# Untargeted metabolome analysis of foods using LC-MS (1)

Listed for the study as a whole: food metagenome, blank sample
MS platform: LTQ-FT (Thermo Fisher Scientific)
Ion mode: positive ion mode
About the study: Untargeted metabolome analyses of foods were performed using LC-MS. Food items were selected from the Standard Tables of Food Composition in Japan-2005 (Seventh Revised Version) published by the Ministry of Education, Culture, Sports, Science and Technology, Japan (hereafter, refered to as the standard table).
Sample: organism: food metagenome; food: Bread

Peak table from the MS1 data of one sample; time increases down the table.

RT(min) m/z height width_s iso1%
80.63 839.162 3.1e4 45 -
80.63 847.061 3.0e4 45 -
80.63 966.114 2.9e4 26 -
80.63 1181.871 2.8e4 46 -
80.63 483.069 2.4e4 38 -
80.63 751.767 2.4e4 19 -
80.63 480.490 2.3e4 45 -
80.66 613.862 5.2e4 9 -
80.66 424.981 3.4e4 12 -
80.66 337.274 3.3e4 25 28
80.66 846.066 2.9e4 49 -
80.66 518.462 2.7e4 45 36
80.66 674.480 2.6e4 41 -
80.66 518.089 2.3e4 45 -
80.69 613.838 6.5e4 32 -
80.69 479.307 6.4e4 19 20
80.69 789.216 4.9e4 38 -
80.69 552.458 3.9e4 19 -
80.69 610.566 3.9e4 49 -
80.69 424.970 3.3e4 19 -
80.69 394.616 3.1e4 37 -
80.69 1433.379 2.8e4 18 -
80.69 479.850 2.5e4 47 -
80.69 497.268 2.3e4 25 -
80.69 743.899 2.3e4 10 64
80.69 974.556 2.3e4 23 104
80.71 957.496 4.4e4 18 -
80.71 1432.762 3.7e4 12 -
80.71 1155.800 3.6e4 37 80
80.71 735.913 3.0e4 14 76
80.71 920.747 2.9e4 28 -
80.71 615.788 2.8e4 49 -
80.71 502.236 2.6e4 28 -
80.71 518.835 2.6e4 14 -
80.71 982.544 2.5e4 19 113
80.71 1353.986 2.4e4 40 -
80.74 394.621 3.2e4 32 -
80.74 424.976 3.1e4 19 -
80.74 1166.852 2.4e4 44 -
80.83 1180.868 3.7e4 46 -
80.83 736.414 2.3e4 11 -
80.83 424.970 2.2e4 13 -
80.86 690.553 5.0e4 13 25
80.86 703.527 3.0e4 71 -
80.95 655.392 8.1e4 22 38
80.95 331.285 4.1e4 16 27
80.95 493.338 2.5e4 20 31
80.98 672.419 7.5e4 22 35
81.23 494.325 5.5e4 40 24
81.33 507.328 3.5e4 37 17
81.39 469.317 2.3e4 17 36
81.39 299.258 2.2e4 11 17
81.43 317.269 5.8e4 21 -
81.62 515.322 4.1e4 18 27
81.65 537.304 3.8e4 22 31
82.16 642.362 5.6e4 36 -
82.32 353.269 5.2e4 24 20
82.42 691.567 3.6e4 193 -
82.62 295.227 2.7e4 12 15
82.69 313.237 8.3e4 24 17
82.99 553.426 9.7e4 17 40
82.99 341.251 2.6e4 46 23
83.08 698.433 1.1e5 20 33
83.11 681.407 3.7e4 20 34
83.11 703.390 2.5e4 22 36
83.11 357.300 2.3e4 18 35
83.36 947.615 2.6e4 23 49
83.46 907.581 6.2e4 21 43
83.46 522.284 2.2e4 13 -
83.49 454.284 3.1e4 28 -
83.55 945.598 7.7e4 22 50
83.58 985.629 7.4e4 24 46
83.58 1169.813 2.7e4 30 -
83.61 1194.881 3.9e4 32 81
83.64 492.298 4.0e4 18 -
83.67 983.613 7.8e4 20 50
83.73 1180.865 3.3e4 30 -
83.86 277.216 2.6e4 26 -
83.98 691.568 3.3e4 105 -
84.05 762.530 2.8e4 263 -
84.11 313.237 4.6e4 22 19
84.11 786.531 3.3e4 268 -
84.15 744.555 8.9e4 273 -
84.15 689.536 2.7e4 301 -
84.18 704.525 5.1e4 220 -
84.40 838.562 2.5e4 276 -
84.65 987.644 5.1e4 33 53
84.90 999.645 2.4e4 24 47
84.99 482.325 7.0e4 43 22
85.31 1156.868 2.7e4 39 66
85.34 500.331 2.9e4 9 -
85.43 500.331 4.3e4 16 -
85.43 703.528 2.2e4 30 -
85.46 690.541 2.9e4 21 -
85.46 613.814 2.5e4 18 -
85.49 517.339 5.3e4 22 34
85.49 970.577 3.4e4 17 44
85.51 613.825 3.2e4 18 -
85.51 907.499 2.6e4 20 34
85.51 455.276 2.5e4 23 -
